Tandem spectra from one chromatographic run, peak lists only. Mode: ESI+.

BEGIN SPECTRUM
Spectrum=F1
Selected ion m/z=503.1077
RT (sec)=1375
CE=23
   ProductMz        Abund
=========================
    299.0617          999
    415.0372          668
    503.1053          430
    281.0525          371
    384.4405          306
    433.5076          291
    151.9381          283
     89.0579          276
    144.9158          272
    297.1506          259
END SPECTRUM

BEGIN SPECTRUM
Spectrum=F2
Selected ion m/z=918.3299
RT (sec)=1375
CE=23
   ProductMz        Abund
=========================
    325.1129          999
    842.3807          746
    863.5621          677
    325.3221          601
    233.0974          549
END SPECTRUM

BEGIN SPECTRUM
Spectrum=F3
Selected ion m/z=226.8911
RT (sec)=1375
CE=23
   ProductMz        Abund
=========================
    226.8909          999
     85.0175          390
    112.0699          346
END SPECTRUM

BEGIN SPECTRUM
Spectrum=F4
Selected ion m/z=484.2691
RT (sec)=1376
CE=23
   ProductMz        Abund
=========================
    484.2739          999
    179.2504          770
     51.8789          619
    144.6147          610
    109.7800          602
     77.4073          590
    100.5631          567
    104.5883          557
    106.8367          547
     69.8154          539
    132.7395          534
END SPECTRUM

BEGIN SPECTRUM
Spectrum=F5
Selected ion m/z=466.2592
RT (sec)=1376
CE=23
   ProductMz        Abund
=========================
    260.3251          999
    278.0207          972
    193.9426          967
     93.9688          953
    313.3025          928
    370.8477          847
END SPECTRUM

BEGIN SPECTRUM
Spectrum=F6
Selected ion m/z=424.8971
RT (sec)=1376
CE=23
   ProductMz        Abund
=========================
    251.0263          999
    320.9744          850
     58.9847          778
    111.0684          764
END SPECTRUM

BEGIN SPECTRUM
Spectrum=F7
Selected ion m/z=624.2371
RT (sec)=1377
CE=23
   ProductMz        Abund
=========================
    202.0889          999
    483.0569          653
    409.4175          644
     73.0369          607
    422.0060          603
     82.0564          597
END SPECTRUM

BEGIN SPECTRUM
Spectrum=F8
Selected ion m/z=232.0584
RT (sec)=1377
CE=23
   ProductMz        Abund
=========================
    232.0582          999
     57.7478          260
     67.5975          254
     63.9424          249
     52.2084          237
     50.2400          223
    129.4410          218
     78.7516          215
END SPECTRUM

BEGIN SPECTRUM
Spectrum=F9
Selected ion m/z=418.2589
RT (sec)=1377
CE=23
   ProductMz        Abund
=========================
    350.8932          999
    363.8942          671
    304.3493          632
    113.1021          609
    145.1234          593
    138.0628          581
     88.0457          572
     56.8993          547
END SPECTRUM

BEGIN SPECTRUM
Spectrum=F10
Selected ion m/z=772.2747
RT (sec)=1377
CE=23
   ProductMz        Abund
=========================
    220.8097          999
    212.0074          988
    643.2327          817
    241.9167          797
    137.9126          796
    109.8545          786
    702.4695          767
    101.0182          748
END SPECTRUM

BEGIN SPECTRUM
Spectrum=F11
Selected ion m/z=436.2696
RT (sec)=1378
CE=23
   ProductMz        Abund
=========================
    168.9662          999
    206.9612          839
    363.7197          761
     82.1135          757
     52.9657          748
    164.0334          737
     74.9742          727
    116.9411          722
END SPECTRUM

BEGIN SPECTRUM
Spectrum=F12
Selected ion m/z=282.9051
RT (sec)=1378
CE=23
   ProductMz        Abund
=========================
    166.9611          999
    120.9029          895
    102.9241          784
     59.9452          783
    281.1340          780
     57.0652          751
     78.0313          723
     78.9978          718
END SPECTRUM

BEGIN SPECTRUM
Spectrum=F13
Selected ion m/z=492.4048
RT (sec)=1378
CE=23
   ProductMz        Abund
=========================
     84.8850          999
    142.1602          969
    121.0527          900
    419.7705          892
    189.1446          877
END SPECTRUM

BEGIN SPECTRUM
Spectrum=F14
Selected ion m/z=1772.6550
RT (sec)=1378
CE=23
   ProductMz        Abund
=========================
   1349.0826          999
    226.2027          954
    361.4425          923
    873.0331          906
    468.3453          885
    312.7555          875
    404.1383          862
    225.6757          859
    170.6377          806
END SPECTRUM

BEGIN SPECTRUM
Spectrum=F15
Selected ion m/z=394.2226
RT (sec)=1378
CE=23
   ProductMz        Abund
=========================
     62.0642          999
     68.9032          781
    210.8280          737
END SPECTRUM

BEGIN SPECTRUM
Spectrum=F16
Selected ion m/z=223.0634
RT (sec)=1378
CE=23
   ProductMz        Abund
=========================
    223.0638          999
     59.9003          205
     52.9922          199
    152.0575          198
END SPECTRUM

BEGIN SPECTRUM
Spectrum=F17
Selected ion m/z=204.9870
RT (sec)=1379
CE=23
   ProductMz        Abund
=========================
    204.9871          999
     50.9140          124
     60.9856          100
END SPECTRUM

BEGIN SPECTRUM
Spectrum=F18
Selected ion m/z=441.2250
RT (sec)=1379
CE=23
   ProductMz        Abund
=========================
    441.2244          999
    290.2832           42
     68.0692           40
     60.0031           39
    102.0564           38
     70.9784           37
    116.9413           35
END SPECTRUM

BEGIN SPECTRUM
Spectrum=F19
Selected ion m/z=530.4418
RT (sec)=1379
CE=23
   ProductMz        Abund
=========================
    202.0890          999
    167.0680          638
    464.6683          531
     74.1071          517
     59.9597          515
END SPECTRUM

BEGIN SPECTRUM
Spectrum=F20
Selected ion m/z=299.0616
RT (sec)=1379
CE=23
   ProductMz        Abund
=========================
    225.1270          999
    129.9733          908
    121.9929          899
     93.1116          889
END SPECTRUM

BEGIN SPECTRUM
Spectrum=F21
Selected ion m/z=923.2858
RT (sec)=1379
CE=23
   ProductMz        Abund
=========================
    923.2849          999
    691.5424           81
    151.1958           76
    297.6940           76
    626.4570           71
END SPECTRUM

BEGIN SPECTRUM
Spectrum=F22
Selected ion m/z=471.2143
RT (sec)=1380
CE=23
   ProductMz        Abund
=========================
    471.2162          999
    202.7747          248
    303.9823          235
    156.1667          215
    188.0783          206
END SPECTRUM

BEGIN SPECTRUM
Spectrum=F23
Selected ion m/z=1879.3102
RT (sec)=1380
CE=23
   ProductMz        Abund
=========================
    838.9381          999
    996.8006          988
    290.7240          903
    467.1536          890
    263.3309          883
    228.9431          856
   1270.7141          832
    785.1749          804
    168.2908          767
    203.1386          765
    161.8425          735
    217.0622          711
END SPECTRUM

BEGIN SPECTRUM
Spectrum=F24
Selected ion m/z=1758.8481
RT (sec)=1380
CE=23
   ProductMz        Abund
=========================
   1285.5131          999
   1348.9259          943
    172.1748          848
   1012.6448          736
    338.5864          725
END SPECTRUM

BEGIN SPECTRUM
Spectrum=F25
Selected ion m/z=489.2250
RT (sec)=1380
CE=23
   ProductMz        Abund
=========================
    489.2246          999
    292.1499           63
    265.2014           60
    470.3567           59
     70.9005           58
    239.1442           58
    249.1144           53
END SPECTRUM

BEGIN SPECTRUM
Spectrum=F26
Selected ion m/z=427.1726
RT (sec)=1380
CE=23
   ProductMz        Abund
=========================
    427.1727          999
     56.8911          132
    319.1442          131
    260.7275          130
    106.1349          128
     96.0281          115
END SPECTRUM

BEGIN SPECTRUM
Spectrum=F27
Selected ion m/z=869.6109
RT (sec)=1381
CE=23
   ProductMz        Abund
=========================
    708.5412          999
    869.6124          613
    202.0888          479
    164.0539          327
    504.9226          310
    476.0673          304
    589.3693          286
    605.6223          278
    625.4352          270
    302.3059          231
END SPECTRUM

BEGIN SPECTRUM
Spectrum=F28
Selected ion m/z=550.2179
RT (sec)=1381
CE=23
   ProductMz        Abund
=========================
    192.1179          999
    124.1075          993
    160.9276          898
     72.9213          843
     73.9318          740
END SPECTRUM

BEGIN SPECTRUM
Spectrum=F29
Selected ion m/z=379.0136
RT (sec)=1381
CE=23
   ProductMz        Abund
=========================
     72.9034          999
    154.3757          974
     95.2846          928
     51.1420          859
     52.8569          854
    116.6594          837
     93.7645          830
     62.6408          818
     79.7257          802
     60.7693          798
     72.7224          796
     58.2350          760
END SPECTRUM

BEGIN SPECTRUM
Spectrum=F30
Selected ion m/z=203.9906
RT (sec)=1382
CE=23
   ProductMz        Abund
=========================
    203.9905          999
    104.8899          186
    194.0613          176
     49.0760          166
    165.0382          163
END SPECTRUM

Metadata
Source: Homo sapiens
MS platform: Thermo Orbitrap Exploris 240
Preparation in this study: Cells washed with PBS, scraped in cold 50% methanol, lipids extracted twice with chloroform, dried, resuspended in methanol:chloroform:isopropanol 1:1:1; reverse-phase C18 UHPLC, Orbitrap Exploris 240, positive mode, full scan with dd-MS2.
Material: cultured fibroblast cells
Strain: HFF-hTERT fibroblasts
Time: 72 hours post infection
Treatment: mock infection
Sample: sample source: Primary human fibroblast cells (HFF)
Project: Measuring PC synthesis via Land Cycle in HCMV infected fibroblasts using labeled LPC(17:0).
